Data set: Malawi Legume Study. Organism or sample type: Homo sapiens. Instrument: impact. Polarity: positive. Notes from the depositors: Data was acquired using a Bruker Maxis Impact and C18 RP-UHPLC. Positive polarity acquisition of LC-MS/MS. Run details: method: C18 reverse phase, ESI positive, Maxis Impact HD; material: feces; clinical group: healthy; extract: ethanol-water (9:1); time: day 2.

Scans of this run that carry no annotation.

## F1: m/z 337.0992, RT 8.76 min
308.907 999
273.889 708
152.010 624
86.064 541
249.181 541
223.149 520
97.107 458
115.139 354
197.021 354
292.866 354

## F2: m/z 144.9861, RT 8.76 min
121.971 999
144.988 426
131.967 140
123.970 96
104.034 35
122.973 35
132.968 30
123.950 21

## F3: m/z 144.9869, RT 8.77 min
121.972 999
144.989 221
131.967 144
123.971 58
132.966 44
117.984 39
121.933 31
133.951 30

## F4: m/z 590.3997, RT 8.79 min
590.406 999
587.546 817
588.552 351
90.982 165
576.576 135
264.262 130
310.313 126
384.737 102
249.893 77
571.059 77

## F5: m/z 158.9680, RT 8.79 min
90.983 999
135.974 75
109.050 60
158.972 52
104.941 46

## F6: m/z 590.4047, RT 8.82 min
587.551 999
590.403 889
588.551 708
588.885 119
352.809 95
285.815 93
353.801 91
284.821 88
456.841 86
184.895 76

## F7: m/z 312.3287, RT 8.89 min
312.330 999
123.130 52
310.314 51
185.900 49
110.913 42
184.887 40
161.109 39
310.229 34
106.968 32
97.107 31

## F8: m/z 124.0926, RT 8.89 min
124.092 999
83.066 26
107.064 12
108.060 11
116.978 9

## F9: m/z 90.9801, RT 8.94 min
89.008 999
88.010 777

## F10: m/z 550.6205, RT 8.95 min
298.346 999
216.926 656
190.906 581
372.793 447
252.891 432
270.331 418
193.203 403
548.467 403
148.938 388
226.953 388

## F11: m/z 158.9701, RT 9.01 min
90.983 999
117.967 93
118.970 82
125.846 50
91.095 47
135.974 47

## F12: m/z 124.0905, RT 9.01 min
124.092 999
83.068 34
116.977 17
108.089 11
